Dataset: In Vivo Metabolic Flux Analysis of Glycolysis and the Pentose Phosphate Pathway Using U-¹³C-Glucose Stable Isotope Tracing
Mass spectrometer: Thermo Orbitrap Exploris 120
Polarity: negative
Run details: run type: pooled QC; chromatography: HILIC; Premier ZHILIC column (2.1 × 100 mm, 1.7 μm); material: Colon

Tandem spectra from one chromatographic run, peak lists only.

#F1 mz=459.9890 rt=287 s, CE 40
(135.9471) 3
(145.9423) 6
(192.8820) 3
(201.0711) 46
(202.0788) 100
(203.0871) 88
(295.9949) 3
(317.9663) 4
(335.9806) 3
(410.2904) 3

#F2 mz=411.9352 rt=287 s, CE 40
(59.0140) 3
(122.1328) 4
(152.2013) 3
(201.0716) 51
(202.0788) 100
(202.1032) 4
(203.0868) 90
(351.9140) 7
(382.7905) 3
(403.2203) 3

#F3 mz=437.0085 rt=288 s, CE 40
(58.0219) 3
(96.9038) 3
(201.0275) 3
(201.0713) 48
(202.0788) 100
(203.0869) 87
(283.3249) 4

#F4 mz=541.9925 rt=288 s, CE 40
(71.0870) 4
(166.7962) 3
(201.0254) 4
(201.0714) 36
(202.0788) 100
(202.1030) 5
(203.0868) 90
(267.7608) 3

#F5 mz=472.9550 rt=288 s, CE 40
(201.0286) 4
(201.0716) 41
(202.0788) 100
(203.0872) 91
(455.2782) 3

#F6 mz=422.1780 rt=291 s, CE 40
(201.0267) 3
(201.0715) 36
(202.0788) 100
(203.0868) 95

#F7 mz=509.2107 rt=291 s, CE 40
(59.0139) 3
(201.0252) 2
(201.0713) 41
(202.0419) 2
(202.0788) 100
(202.1034) 3
(203.0872) 84
(355.1546) 2

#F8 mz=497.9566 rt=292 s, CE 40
(59.0140) 6
(201.0292) 2
(201.0715) 41
(201.0942) 4
(202.0788) 100
(203.0517) 3
(203.0868) 81
(235.9748) 3
(326.2578) 2

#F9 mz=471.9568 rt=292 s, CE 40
(54.9236) 2
(66.0293) 3
(201.0273) 3
(201.0717) 37
(202.0788) 100
(202.1035) 4
(203.0868) 84
(256.9719) 2
(361.2447) 3
(429.9457) 4

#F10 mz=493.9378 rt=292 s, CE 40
(144.9442) 4
(185.1486) 3
(201.0254) 4
(201.0716) 42
(202.0788) 100
(203.0870) 92
(219.0823) 3
(422.4218) 3
(429.9473) 3

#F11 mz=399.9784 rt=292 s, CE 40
(51.0353) 2
(59.0140) 14
(139.0650) 2
(141.0179) 3
(152.1365) 2
(156.9400) 2
(201.0715) 49
(202.0536) 4
(202.0788) 100
(203.0872) 91
(235.9766) 6

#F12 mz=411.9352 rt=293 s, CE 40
(59.0140) 8
(59.9494) 2
(100.9542) 3
(144.9448) 3
(193.8958) 2
(201.0290) 2
(201.0713) 43
(202.0543) 3
(202.0788) 100
(203.0529) 3
(203.0867) 95
(235.9742) 3
(274.2463) 2
(404.9944) 2

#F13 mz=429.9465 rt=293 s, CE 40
(201.0714) 45
(202.0788) 96
(202.1033) 3
(203.0530) 3
(203.0580) 4
(203.0866) 100
(203.1113) 4
(322.6503) 2

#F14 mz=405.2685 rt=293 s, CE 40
(80.9650) 15
(201.0269) 3
(201.0711) 40
(202.0542) 3
(202.0788) 100
(203.0868) 82
(405.2666) 4

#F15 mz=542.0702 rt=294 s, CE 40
(59.0139) 4
(78.9590) 19
(96.9697) 7
(134.0475) 3
(158.9259) 2
(201.0240) 3
(201.0716) 36
(201.0936) 3
(202.0537) 2
(202.0788) 100
(203.0869) 87
(346.0566) 11
(542.0692) 4

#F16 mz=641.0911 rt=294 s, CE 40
(201.0240) 3
(201.0712) 43
(202.0788) 100
(202.1035) 3
(203.0871) 93
(211.1597) 2

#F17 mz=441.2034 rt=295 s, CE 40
(163.2088) 3
(201.0280) 4
(201.0718) 43
(202.0788) 92
(203.0497) 3
(203.0868) 89
(254.1552) 7
(294.1483) 4
(333.1748) 4
(348.1947) 5
(441.2032) 100

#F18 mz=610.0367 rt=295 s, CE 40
(78.9592) 41
(113.0674) 3
(134.0473) 6
(201.0273) 4
(201.0711) 35
(202.0788) 100
(203.0871) 89
(243.0281) 9
(360.9505) 4
(451.2078) 3
(457.3054) 3
(460.3427) 3
(610.0372) 24

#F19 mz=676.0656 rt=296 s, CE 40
(78.9591) 16
(134.0477) 14
(201.0501) 4
(201.0714) 41
(202.0788) 100
(203.0870) 92
(294.0707) 3
(326.9650) 4
(344.9692) 4
(366.9576) 5
(594.0618) 6
(616.0417) 13

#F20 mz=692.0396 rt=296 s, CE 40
(78.9590) 21
(134.0475) 11
(201.0718) 40
(202.0788) 100
(203.0868) 87
(326.9647) 3
(382.9341) 4
(539.2441) 4
(594.0651) 11
(676.5679) 3

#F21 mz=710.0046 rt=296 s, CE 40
(59.0850) 4
(78.9594) 8
(192.0932) 4
(201.0717) 48
(202.0788) 97
(203.0870) 100
(379.9139) 5
(401.8940) 4
(629.0006) 5
(650.9776) 15

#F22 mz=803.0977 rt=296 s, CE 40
(67.9408) 4
(78.9593) 5
(131.0823) 4
(138.1390) 3
(201.0252) 4
(201.0719) 41
(202.0788) 100
(203.0869) 91
(232.2955) 3
(233.8533) 4
(235.8684) 3
(283.2568) 3
(379.9147) 10
(628.0186) 4
(628.9953) 34

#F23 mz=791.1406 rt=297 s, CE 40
(78.9589) 19
(131.0827) 5
(134.0482) 10
(188.2396) 3
(201.0711) 43
(202.0788) 100
(203.0872) 89
(276.7571) 3
(311.3022) 3
(326.9645) 5
(344.9761) 4
(523.9773) 3
(594.0629) 11

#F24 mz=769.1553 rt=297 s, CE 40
(53.9208) 4
(68.9471) 3
(163.1944) 4
(201.0714) 40
(202.0788) 100
(203.0867) 94
(344.9688) 6
(594.0592) 14

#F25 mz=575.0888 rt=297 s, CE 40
(78.9592) 29
(80.9634) 3
(158.9256) 4
(201.0719) 38
(202.0788) 100
(202.1032) 4
(203.0867) 81
(575.0875) 19

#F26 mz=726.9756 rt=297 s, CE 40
(78.9590) 5
(131.0822) 3
(164.1408) 3
(180.9222) 3
(201.0717) 40
(202.0788) 100
(203.0869) 81
(379.9108) 7
(531.9033) 4
(628.9963) 5

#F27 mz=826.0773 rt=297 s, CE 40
(93.1061) 3
(120.8886) 3
(131.0829) 5
(134.0471) 3
(201.0716) 43
(202.0788) 100
(203.0869) 90
(224.1304) 3
(330.1452) 3
(629.0031) 9

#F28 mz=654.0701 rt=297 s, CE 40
(54.9589) 3
(90.0875) 3
(198.9062) 8
(201.0713) 44
(202.0542) 5
(202.0788) 100
(203.0872) 94
(344.9655) 7
(594.0502) 13
(640.2809) 3

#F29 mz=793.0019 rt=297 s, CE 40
(78.9591) 5
(113.9611) 3
(163.1119) 3
(201.0275) 3
(201.0718) 40
(202.0788) 100
(203.0868) 93
(242.8611) 3
(369.9190) 3
(423.8738) 4
(672.9623) 6

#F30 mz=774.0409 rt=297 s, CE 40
(78.9591) 7
(121.1166) 3
(134.0473) 6
(201.0712) 45
(202.0579) 2
(202.0788) 100
(203.0870) 88
(423.7126) 3
(562.7422) 3
(616.0425) 6

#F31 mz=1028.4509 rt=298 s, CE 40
(70.0679) 3
(100.0407) 3
(201.0268) 3
(201.0715) 44
(202.0788) 100
(203.0527) 3
(203.0871) 88
(207.8839) 4
(212.1418) 3
(521.1259) 3

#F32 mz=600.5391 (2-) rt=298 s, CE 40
(78.9596) 4
(95.7703) 3
(103.8841) 3
(105.9977) 4
(201.0722) 40
(202.0788) 100
(203.0873) 86
(205.8063) 4
(363.9364) 3
(385.9293) 3
(572.0805) 6
(628.9991) 4
(741.8716) 3

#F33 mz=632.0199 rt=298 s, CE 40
(61.9885) 11
(78.9591) 8
(134.0473) 20
(201.0715) 39
(202.0788) 100
(203.0869) 77
(216.8065) 3
(382.9331) 6

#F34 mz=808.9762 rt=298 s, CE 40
(134.0475) 5
(136.0542) 3
(201.0715) 42
(202.0541) 3
(202.0788) 100
(203.0869) 87
(203.1420) 3
(620.9548) 4

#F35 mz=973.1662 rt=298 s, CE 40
(69.9709) 3
(78.9594) 9
(108.0488) 3
(201.0714) 35
(202.0788) 100
(203.0866) 90
(290.7122) 3
(428.4727) 3
(572.0868) 5
(594.0573) 4
(609.3544) 3
(629.5101) 3

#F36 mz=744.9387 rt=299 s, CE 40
(145.1175) 3
(201.0717) 52
(202.0788) 100
(203.0869) 99
(223.7808) 3
(403.7281) 4
(638.9601) 4

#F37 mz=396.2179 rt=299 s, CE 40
(173.8205) 3
(201.0712) 49
(202.0788) 100
(203.0869) 97
(396.2182) 37

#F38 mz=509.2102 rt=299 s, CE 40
(90.1205) 3
(100.0410) 4
(201.0712) 41
(202.0788) 100
(203.0871) 87

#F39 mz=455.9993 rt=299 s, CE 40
(69.0490) 4
(201.0710) 47
(202.0788) 100
(203.0868) 96
(206.2297) 4
(208.0329) 4
(383.9798) 4
(389.9843) 5
(425.4468) 4

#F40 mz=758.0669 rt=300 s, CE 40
(201.0719) 43
(202.0546) 2
(202.0788) 100
(202.9796) 4
(203.0871) 85
(313.2444) 3
(434.2394) 4
(558.5286) 3
